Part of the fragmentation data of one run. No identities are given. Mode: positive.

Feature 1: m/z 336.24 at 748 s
272.227:0.063
273.165:0.862
274.033:0.037
276.084:0.049
290.138:0.147
291.095:0.651
292.169:0.053
295.250:0.051
300.066:0.113
301.123:0.052
304.077:0.063
308.186:0.043
318.117:1.000
319.104:0.274

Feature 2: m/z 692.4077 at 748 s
261.269:0.050
283.121:0.038
371.209:0.060
393.101:0.038
437.270:0.078
481.199:0.148
569.196:0.034
648.260:0.040
656.081:0.040
657.248:0.042
669.965:0.030
674.144:0.410
675.155:1.000

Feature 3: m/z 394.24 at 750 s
217.094:0.033
261.072:0.064
348.093:0.060
349.181:1.000
350.089:0.035
358.051:0.074
362.053:0.035
376.115:0.404
376.977:0.127

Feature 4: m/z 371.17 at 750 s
243.034:0.464
283.187:0.059
307.202:0.097
311.184:0.039
312.072:0.056
324.989:0.109
326.201:0.122
327.148:0.225
329.073:0.048
335.097:0.139
343.080:0.056
352.185:0.215
353.121:1.000
354.010:0.197

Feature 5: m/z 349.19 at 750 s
155.041:0.545
173.033:0.551
199.003:0.033
217.063:0.727
261.135:1.000
285.283:0.043
303.067:0.054
305.134:0.299
313.170:0.081
331.121:0.556
332.070:0.033

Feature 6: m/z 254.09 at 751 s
88.087:0.037
98.025:0.074
102.044:0.071
114.912:0.124
116.011:0.117
130.054:0.037
148.018:0.050
162.212:0.046
180.013:0.444
208.084:0.041
226.077:0.049
235.116:0.106
236.067:1.000
237.060:0.071

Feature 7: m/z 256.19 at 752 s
115.033:0.083
130.143:0.043
152.977:0.224
180.111:0.052
182.055:0.089
196.020:0.068
200.159:0.051
210.988:1.000
212.084:0.103
214.250:0.050
220.126:0.076
228.029:0.083
238.079:0.926
239.007:0.434

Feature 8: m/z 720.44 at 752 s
261.245:0.108
393.232:0.094
437.327:0.126
658.479:0.210
674.737:0.066
675.380:0.056
676.211:0.078
684.095:0.117
684.918:0.118
688.211:0.058
702.238:1.000
703.182:0.309
711.081:0.133
711.654:0.062

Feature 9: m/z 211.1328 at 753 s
94.921:0.204
98.921:0.133
109.038:0.136
123.112:0.039
132.964:0.056
150.999:0.394
152.987:0.198
165.075:0.075
169.018:0.174
174.995:0.170
179.038:0.033
183.074:0.066
193.056:1.000
193.972:0.058

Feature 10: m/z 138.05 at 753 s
56.957:0.050
68.902:0.125
92.862:0.031
94.918:0.041
96.016:1.000
96.981:0.674
109.987:0.501
110.879:0.129
119.854:0.778
121.087:0.092
123.118:0.036

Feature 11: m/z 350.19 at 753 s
154.930:0.301
156.019:0.162
173.086:0.354
217.040:0.356
218.143:0.241
261.005:0.464
262.139:0.420
304.081:0.167
305.152:0.285
306.110:0.302
314.178:0.125
331.239:0.119
332.149:1.000
333.042:0.252

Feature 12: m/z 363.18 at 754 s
285.191:0.031
289.092:0.034
298.995:0.037
301.245:0.054
303.193:0.054
309.101:0.043
317.167:0.152
318.180:0.048
319.127:0.069
321.199:0.034
327.142:0.159
344.190:0.167
345.063:1.000
346.052:0.098

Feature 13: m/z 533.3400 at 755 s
453.058:0.039
469.265:0.060
471.357:0.040
472.097:0.040
473.321:0.050
487.172:0.047
488.113:0.049
489.295:0.061
490.573:0.043
497.326:0.145
498.103:0.064
515.194:1.000
516.334:0.300
524.768:0.384

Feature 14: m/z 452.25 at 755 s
173.012:0.217
261.174:0.120
279.062:0.145
348.095:0.063
389.104:0.480
406.385:0.150
407.229:0.206
408.087:0.086
416.146:0.100
417.145:0.165
433.415:0.091
434.169:1.000
435.078:0.451
443.043:0.059

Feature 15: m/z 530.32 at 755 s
363.297:0.092
393.100:0.146
437.232:0.077
450.284:0.121
451.455:0.101
476.986:0.101
484.193:0.141
485.269:0.106
486.191:0.081
494.164:0.158
495.161:0.290
498.127:0.085
512.178:1.000
513.120:0.553

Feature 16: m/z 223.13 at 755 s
135.016:0.052
137.165:0.036
149.013:0.090
159.105:0.054
163.013:0.212
164.116:0.042
165.050:0.060
176.989:0.258
178.034:0.055
179.034:0.058
180.945:0.090
195.095:0.157
205.012:1.000
206.010:0.072

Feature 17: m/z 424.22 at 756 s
173.116:0.088
279.020:0.105
361.166:0.067
364.061:0.032
378.983:0.055
380.150:0.039
387.915:0.049
389.041:0.216
405.129:0.055
406.084:0.511
406.985:1.000

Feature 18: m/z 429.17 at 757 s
283.197:0.062
301.089:0.570
301.963:0.071
349.316:0.055
367.182:0.081
383.158:0.136
384.306:0.048
385.119:0.069
392.282:0.041
393.105:0.220
401.145:0.054
410.192:0.156
411.185:1.000
412.184:0.178

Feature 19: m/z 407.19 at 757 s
172.938:0.039
232.953:0.040
279.133:0.088
343.186:0.080
345.042:0.049
361.108:0.133
362.123:0.072
371.102:0.129
372.026:0.047
374.908:0.050
388.261:0.122
389.173:1.000
390.097:0.070
398.190:0.050

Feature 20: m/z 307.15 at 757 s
175.175:0.054
238.157:0.037
243.083:0.063
245.244:0.040
247.260:0.071
261.027:0.146
262.173:0.043
263.047:0.059
265.130:0.040
271.128:0.146
279.120:0.055
288.129:0.078
289.026:1.000
290.126:0.051

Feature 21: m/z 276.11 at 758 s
172.062:0.090
214.081:0.073
216.013:0.124
230.153:0.485
231.057:0.109
232.160:0.138
233.189:0.069
234.185:0.108
240.053:0.110
245.901:0.065
248.171:0.216
257.194:0.070
258.210:1.000
259.137:0.083

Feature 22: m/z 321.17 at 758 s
180.145:0.106
247.158:0.037
257.190:0.054
261.064:0.080
267.047:0.057
275.029:0.141
276.154:0.038
277.082:0.068
285.128:0.130
289.160:0.036
293.183:0.085
303.135:1.000
304.010:0.055
321.170:0.061

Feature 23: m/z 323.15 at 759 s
219.010:0.030
243.142:0.035
247.105:0.047
259.099:0.060
263.036:0.098
267.191:0.030
277.159:0.192
278.119:0.063
279.112:0.080
287.031:0.182
291.097:0.048
295.107:0.035
304.998:1.000
306.054:0.113

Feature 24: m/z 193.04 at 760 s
118.990:0.055
133.035:0.096
136.997:0.063
147.036:0.150
149.042:0.049
150.159:0.090
151.026:0.315
151.993:0.176
164.167:0.046
165.101:0.289
174.100:0.136
175.022:1.000
176.073:0.095
193.043:0.181

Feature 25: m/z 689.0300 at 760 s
561.509:0.058
601.053:0.071
607.835:0.053
609.221:0.065
627.215:0.060
643.348:0.144
644.278:0.213
645.060:0.083
652.206:0.073
653.021:0.127
661.536:0.060
670.268:1.000
671.155:0.599
679.629:0.100

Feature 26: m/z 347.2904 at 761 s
156.116:0.154
157.033:0.055
174.101:1.000
175.139:0.426
214.214:0.980
215.131:0.587
270.174:0.038
277.956:0.054
288.105:0.038
302.063:0.052
303.139:0.058
312.110:0.034
330.137:0.347
330.988:0.140

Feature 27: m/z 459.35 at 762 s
395.111:0.086
397.132:0.033
410.962:0.034
413.190:0.061
414.147:0.043
415.145:0.130
416.077:0.044
417.968:0.033
418.825:0.037
423.121:0.125
424.044:0.061
441.145:1.000
442.134:0.297
449.671:0.038

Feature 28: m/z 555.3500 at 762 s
481.246:0.054
493.137:0.069
494.340:0.047
495.070:0.061
509.116:0.107
510.104:0.054
511.324:0.102
519.066:0.174
520.277:0.081
530.226:0.068
537.076:1.000
538.000:0.266
538.510:0.135
546.755:0.317

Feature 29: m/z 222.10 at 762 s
87.974:0.128
116.033:0.088
129.928:0.182
147.951:0.758
162.000:0.080
162.945:0.100
164.006:0.093
176.022:0.071
178.074:0.091
179.974:0.157
194.055:0.137
203.092:0.114
204.040:1.000
205.045:0.136

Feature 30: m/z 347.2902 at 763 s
155.997:0.080
174.043:0.862
214.210:1.000
287.074:0.031
301.132:0.074
301.994:0.032
303.287:0.038
311.124:0.052
329.082:0.486
330.106:0.090

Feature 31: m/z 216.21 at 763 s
120.956:0.083
122.024:0.094
142.003:0.052
170.078:0.060
171.948:0.063
172.993:0.048
174.054:0.166
174.934:0.163
180.062:0.083
184.128:0.048
188.149:0.151
189.061:0.089
198.081:1.000
199.029:0.616

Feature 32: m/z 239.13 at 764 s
123.039:0.035
153.085:0.050
161.125:0.060
162.955:0.037
164.995:0.066
175.102:0.034
176.997:0.037
179.086:0.077
192.974:0.116
195.151:0.035
196.979:0.061
203.118:0.123
211.165:0.090
221.088:1.000

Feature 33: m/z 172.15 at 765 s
73.004:0.082
88.898:1.000
89.948:0.615
126.102:0.031
130.063:0.043
144.111:0.042
154.069:0.109

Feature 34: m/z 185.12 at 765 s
68.999:0.061
96.986:0.148
109.077:0.050
110.980:0.034
121.034:0.154
125.002:0.050
135.055:0.063
139.008:0.088
143.177:0.056
144.005:0.036
148.927:0.061
157.130:0.067
167.022:1.000
168.156:0.044

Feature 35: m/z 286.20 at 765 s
139.111:0.041
160.046:0.031
226.067:0.044
227.085:1.000
240.096:0.092
241.000:0.064
242.089:0.040
243.032:0.033
254.168:0.122
258.176:0.057
268.118:0.445
269.079:0.203

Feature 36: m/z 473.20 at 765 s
327.177:0.153
345.140:1.000
346.136:0.167
409.254:0.064
411.167:0.094
427.140:0.108
428.251:0.045
429.215:0.088
436.285:0.059
437.081:0.193
438.127:0.052
454.250:0.264
455.170:0.825
456.143:0.109

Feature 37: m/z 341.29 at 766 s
171.129:0.752
216.985:0.032
265.197:0.032
279.141:0.055
281.163:0.071
282.037:0.046
295.098:0.182
296.196:0.076
297.077:0.045
299.290:0.079
305.038:0.144
323.076:1.000
323.995:0.192
332.305:0.041

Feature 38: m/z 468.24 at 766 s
172.981:0.226
305.177:0.035
323.024:0.231
404.078:0.046
406.178:0.034
423.178:0.039
424.153:0.052
431.159:0.040
432.119:0.066
433.069:0.762
449.325:0.160
450.185:0.411
451.017:1.000
458.836:0.033

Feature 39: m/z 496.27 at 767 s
155.092:0.061
173.052:0.763
305.175:0.375
323.159:0.382
414.934:0.077
431.953:0.090
433.047:1.000
434.053:0.063
450.172:0.099
451.000:0.147
451.745:0.087
461.116:0.178
478.055:0.743
479.066:0.388

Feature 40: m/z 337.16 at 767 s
231.103:0.033
255.297:0.031
272.900:0.040
275.038:0.037
277.007:0.032
278.050:0.039
291.127:0.126
293.200:0.040
294.264:0.030
301.141:0.185
308.986:0.071
318.348:0.075
318.995:1.000
320.272:0.068

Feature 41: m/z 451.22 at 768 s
172.995:0.098
305.298:0.035
322.991:0.105
387.210:0.048
390.155:0.045
390.984:0.031
404.968:0.063
406.182:0.045
407.257:0.039
414.977:0.113
432.125:0.117
433.070:1.000
434.030:0.116

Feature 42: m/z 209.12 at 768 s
98.872:0.038
127.069:0.060
146.998:0.049
149.002:0.203
150.948:0.138
163.029:0.108
164.970:0.036
167.070:0.120
176.994:0.031
181.036:0.046
190.987:1.000
192.127:0.031

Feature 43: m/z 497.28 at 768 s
173.079:0.341
174.214:0.123
305.274:0.116
306.165:0.092
324.342:0.108
433.102:0.119
433.962:0.539
451.117:0.111
451.931:0.114
453.212:0.128
461.065:0.263
479.130:1.000
479.997:0.358
488.191:0.091

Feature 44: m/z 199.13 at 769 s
82.987:0.107
97.064:0.072
106.994:0.081
111.118:0.053
121.009:0.052
125.148:0.053
139.020:0.077
153.097:0.079
157.097:0.098
157.991:0.154
163.134:0.067
171.111:0.101
181.044:1.000
182.141:0.092

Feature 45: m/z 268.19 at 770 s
205.040:0.126
208.135:0.035
222.034:0.051
223.040:1.000
226.121:0.030
232.242:0.040
240.157:0.090
250.094:0.456
251.008:0.108

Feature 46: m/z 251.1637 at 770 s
175.105:0.032
177.081:0.038
187.192:0.065
189.227:0.111
191.115:0.089
205.010:0.092
207.224:0.036
209.141:0.060
215.031:0.151
223.168:0.059
233.076:1.000
234.040:0.045

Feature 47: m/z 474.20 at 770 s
327.150:0.175
345.107:1.000
346.204:0.181
347.161:0.034
411.323:0.033
429.218:0.045
438.167:0.055
455.203:0.241
456.091:0.271
457.112:0.073

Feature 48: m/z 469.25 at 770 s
173.075:0.128
305.205:0.033
323.152:0.102
324.212:0.037
423.218:0.030
424.056:0.086
425.114:0.054
433.074:0.381
433.995:0.166
450.207:0.074
451.029:1.000
452.030:0.380

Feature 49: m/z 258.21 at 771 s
142.159:0.067
195.121:0.558
203.152:0.061
212.193:0.150
212.987:0.735
214.073:0.103
215.268:0.068
216.233:0.150
217.215:0.083
230.141:0.189
231.194:0.073
240.032:1.000
240.995:0.595
243.268:0.134

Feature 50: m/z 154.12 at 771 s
97.935:1.000
108.050:0.045
108.941:0.061
110.042:0.045
111.961:0.495
113.098:0.051
125.955:0.170
135.947:0.453
136.898:0.080

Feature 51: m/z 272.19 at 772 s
174.072:0.065
198.038:0.044
212.105:0.161
213.018:0.070
226.010:0.088
226.902:0.432
228.132:0.099
229.175:0.046
230.115:0.089
231.177:0.050
240.000:0.082
244.271:0.070
254.072:1.000
254.991:0.227

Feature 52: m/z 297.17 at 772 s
235.133:0.034
237.144:0.066
251.059:0.228
252.190:0.065
253.024:0.072
255.072:0.043
261.071:0.105
265.239:0.040
269.180:0.062
278.111:0.061
279.083:1.000
280.165:0.086

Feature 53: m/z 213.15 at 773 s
139.110:0.035
152.962:0.039
157.036:0.049
167.078:0.091
168.109:0.030
171.141:0.059
176.995:0.099
180.946:0.040
184.967:0.124
195.069:1.000
195.948:0.041

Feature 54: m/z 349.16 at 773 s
155.009:0.054
174.111:0.102
175.183:0.086
215.046:0.082
261.017:0.067
285.182:0.086
287.208:0.063
289.159:0.055
303.058:0.166
304.088:0.089
305.073:0.079
313.052:0.156
330.238:0.040
331.064:1.000

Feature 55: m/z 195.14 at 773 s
89.037:0.046
122.961:0.045
125.066:0.044
133.092:0.059
134.944:0.088
137.060:0.147
138.034:0.048
148.988:0.311
150.975:0.048
152.994:0.112
159.103:0.069
167.068:0.122
177.046:1.000
177.984:0.077

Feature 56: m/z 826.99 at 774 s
709.468:0.104
727.166:0.110
745.722:0.194
746.841:0.305
765.221:0.116
772.311:0.121
780.128:0.127
780.795:0.088
782.466:0.204
790.180:0.367
791.168:0.097
808.246:1.000
809.170:0.661
817.663:0.093

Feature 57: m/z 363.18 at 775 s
317.122:0.108
318.117:0.049
319.244:0.049
326.177:0.045
327.107:0.174
344.227:0.148
345.132:1.000
346.016:0.077

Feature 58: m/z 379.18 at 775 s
251.191:0.031
301.192:0.031
315.153:0.031
319.209:0.063
325.117:0.050
333.045:0.101
334.153:0.047
335.204:0.050
343.097:0.179
360.268:0.106
361.150:1.000
362.029:0.093

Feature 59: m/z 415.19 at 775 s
269.138:0.071
287.077:0.312
333.924:0.063
351.018:0.077
353.025:0.062
369.169:0.075
369.986:0.081
371.166:0.372
372.126:0.099
379.160:0.183
387.168:0.063
396.169:0.062
397.074:1.000
398.150:0.100

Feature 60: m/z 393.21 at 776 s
155.083:0.244
172.976:0.220
217.099:0.333
261.191:0.414
265.145:0.041
305.111:0.618
347.077:0.120
348.329:0.045
349.153:0.188
357.073:0.178
365.076:0.048
375.149:1.000
376.263:0.054
384.130:0.046

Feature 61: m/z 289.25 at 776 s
116.026:0.609
211.145:0.049
214.123:0.691
215.032:0.050
225.190:0.058
227.087:0.069
229.198:0.070
243.191:0.143
245.202:0.076
247.164:0.062
253.033:0.074
261.177:0.064
271.140:1.000
272.240:0.152

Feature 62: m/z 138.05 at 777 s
68.894:0.084
95.934:1.000
96.942:0.422
109.922:0.221
111.147:0.063
120.009:0.416
121.156:0.081
123.113:0.032

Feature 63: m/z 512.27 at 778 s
173.032:0.228
349.250:0.142
366.276:0.046
367.111:0.265
448.999:0.054
450.096:0.047
466.792:0.065
468.325:0.057
475.979:0.047
476.491:0.069
477.111:1.000
494.041:0.562
494.963:0.530
502.998:0.062

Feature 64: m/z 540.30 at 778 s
172.945:0.487
217.237:0.104
305.213:0.123
349.105:0.390
366.998:0.309
459.104:0.130
477.129:0.755
480.156:0.105
495.026:0.111
503.997:0.105
505.137:0.191
512.236:0.106
522.131:1.000
523.094:0.349

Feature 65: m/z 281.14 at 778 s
142.114:0.043
193.092:0.031
206.993:0.056
217.135:0.053
221.173:0.085
223.033:0.067
224.967:0.033
235.213:0.126
245.127:0.165
253.101:0.083
263.089:1.000
264.072:0.054

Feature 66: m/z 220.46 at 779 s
145.024:0.105
161.071:0.135
163.209:0.223
174.088:0.140
175.140:0.227
175.933:0.184
178.102:0.177
178.989:0.105
184.119:0.077
192.221:0.216
193.060:0.088
201.971:1.000
203.060:0.646
204.073:0.405

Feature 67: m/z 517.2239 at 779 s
371.251:0.230
372.143:0.036
389.161:1.000
390.263:0.141
480.995:0.041
499.165:0.215
500.120:0.041
517.219:0.115

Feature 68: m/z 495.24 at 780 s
173.014:0.114
349.101:0.067
367.086:0.110
449.112:0.064
451.115:0.103
458.999:0.102
467.240:0.042
477.052:1.000
477.565:0.090
478.268:0.075

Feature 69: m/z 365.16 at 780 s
156.148:0.093
218.125:0.148
260.158:1.000
261.082:0.197
301.161:0.051
305.180:0.070
319.052:0.163
321.153:0.048
322.137:0.071
329.108:0.153
337.184:0.061
346.299:0.155
347.087:0.927
348.102:0.087

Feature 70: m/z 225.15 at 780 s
128.120:0.042
135.008:0.078
147.062:0.047
149.036:0.083
163.019:0.042
165.046:0.062
166.964:0.072
179.033:0.226
183.118:0.038
189.075:0.131
197.039:0.063
206.144:0.054
207.054:1.000
207.987:0.060

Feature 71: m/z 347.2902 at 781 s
156.169:0.100
174.136:0.756
175.165:0.100
214.164:1.000
215.115:0.139

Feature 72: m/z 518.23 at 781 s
261.150:0.040
345.147:0.032
371.180:0.249
372.264:0.111
389.197:1.000
390.171:0.422
391.249:0.060
475.218:0.031
499.199:0.100
500.153:0.220
501.230:0.081

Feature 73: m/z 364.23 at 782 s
156.086:0.101
218.181:0.089
260.168:1.000
317.998:0.056
318.977:0.048
322.149:0.114
328.018:0.051
329.205:0.032
345.069:0.058
346.159:0.532
347.035:0.186

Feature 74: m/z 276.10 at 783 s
174.166:0.060
216.184:0.100
217.141:0.055
218.121:0.056
230.119:0.322
231.099:0.150
232.205:0.076
233.067:0.080
234.139:0.141
244.146:0.069
248.102:0.200
257.271:0.107
258.051:1.000
259.059:0.185

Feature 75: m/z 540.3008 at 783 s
173.074:0.214
349.154:0.197
350.231:0.088
367.113:0.166
368.055:0.070
477.192:0.315
478.083:0.234
495.090:0.139
496.278:0.057
497.180:0.081
504.943:0.067
523.097:1.000
524.065:0.177
532.840:0.088

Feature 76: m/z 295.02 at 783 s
107.045:0.043
149.041:0.097
167.055:0.170
216.996:0.036
231.078:0.061
233.076:0.060
248.166:0.054
249.086:0.149
250.209:0.060
251.182:0.046
259.163:0.087
267.036:0.067
276.248:0.418
277.082:1.000

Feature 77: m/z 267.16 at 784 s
191.066:0.032
193.000:0.047
197.039:0.043
203.025:0.076
207.139:0.079
209.031:0.041
221.108:0.146
223.024:0.045
225.049:0.039
231.220:0.124
239.153:0.081
249.090:1.000
250.150:0.054

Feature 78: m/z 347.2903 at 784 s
156.063:0.114
174.104:0.840
214.136:1.000
329.155:0.060

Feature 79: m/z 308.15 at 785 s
114.029:0.032
204.051:1.000
218.237:0.039
232.047:0.059
245.974:0.032
248.233:0.034
262.158:0.056
263.031:0.073
266.060:0.063
289.130:0.034
290.105:0.413
291.053:0.116

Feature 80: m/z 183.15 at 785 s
94.916:0.073
105.006:0.062
109.002:0.040
111.083:0.056
122.937:0.135
123.955:0.048
126.849:0.042
137.032:0.144
141.048:0.112
141.886:0.595
147.065:0.050
155.049:0.214
164.982:1.000
166.151:0.128

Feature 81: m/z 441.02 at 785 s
361.111:0.046
377.108:0.123
378.944:0.050
380.315:0.048
394.321:0.085
395.275:0.214
396.233:0.078
397.216:0.075
404.242:0.107
405.247:0.218
405.947:0.052
422.180:0.587
423.020:1.000
424.035:0.206

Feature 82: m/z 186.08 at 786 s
85.917:0.050
112.052:0.037
125.945:0.288
126.939:0.094
138.006:0.084
140.088:0.128
142.028:0.084
144.151:0.276
154.180:0.052
156.085:0.047
159.104:0.033
168.025:1.000
169.108:0.086

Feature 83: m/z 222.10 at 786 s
88.010:0.115
101.977:0.066
116.061:0.104
130.067:0.156
143.996:0.066
148.055:0.507
162.035:0.087
175.994:0.078
178.219:0.108
180.163:0.084
194.064:0.097
203.001:0.083
204.077:1.000
205.041:0.066

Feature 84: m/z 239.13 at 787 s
132.983:0.034
151.033:0.035
157.094:0.170
165.098:0.033
177.156:0.063
179.176:0.097
193.029:0.076
194.991:0.037
197.092:0.112
203.047:0.153
211.196:0.055
221.050:1.000
222.141:0.034

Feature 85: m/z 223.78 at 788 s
145.014:0.061
147.963:0.076
163.025:0.129
164.171:0.077
164.976:0.189
167.098:0.049
176.966:0.239
178.008:0.113
179.151:0.055
181.063:0.089
193.087:0.069
195.021:0.127
205.053:1.000
205.997:0.625

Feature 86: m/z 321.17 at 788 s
257.063:0.068
258.906:0.032
261.057:0.059
275.129:0.188
277.179:0.034
279.206:0.035
285.155:0.101
293.173:0.054
303.073:1.000
304.328:0.060

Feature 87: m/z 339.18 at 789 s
267.117:0.031
275.190:0.034
278.230:0.033
279.046:0.041
293.056:0.160
294.177:0.105
295.311:0.043
303.015:0.201
307.129:0.046
311.005:0.059
320.117:0.053
321.062:1.000
321.944:0.228
330.314:0.032

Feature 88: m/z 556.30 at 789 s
173.154:0.158
305.145:0.061
393.138:0.185
411.014:0.162
477.215:0.107
511.299:0.066
512.200:0.101
519.754:0.075
521.066:0.825
537.369:0.149
538.101:1.000
539.076:0.493
546.747:0.176
547.279:0.110

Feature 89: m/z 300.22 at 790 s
214.197:0.031
222.027:0.031
240.214:1.000
255.052:0.126
257.009:0.035
265.060:0.034
272.237:0.047
282.056:0.477
283.021:0.274

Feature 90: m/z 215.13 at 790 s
143.016:0.032
157.100:0.064
165.001:0.031
172.120:0.040
172.918:0.096
174.100:0.034
186.999:0.104
197.028:1.000
200.034:0.043

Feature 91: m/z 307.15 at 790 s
229.102:0.032
243.002:0.058
246.969:0.078
260.227:0.069
261.099:0.135
262.025:0.038
263.206:0.031
271.080:0.124
279.204:0.041
288.165:0.195
289.093:1.000
290.085:0.032

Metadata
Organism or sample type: Ircinia campana
Mass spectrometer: 7T LTQ FT Ultra, Thermo Fisher Scientific
Study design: Dissolved organic matter in reef seawater was profiled to test how sponge metabolism changes its composition. Seawater entering (inhalant) and exiting (exhalent) two Caribbean sponge species was compared with off reef seawater.
Sample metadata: treatment: exhalent seawater; material: seawater dissolved organic matter extract; method: reverse phase LC, positive ESI, FT-ICR; setting: near-shore hard bottom reef
Study: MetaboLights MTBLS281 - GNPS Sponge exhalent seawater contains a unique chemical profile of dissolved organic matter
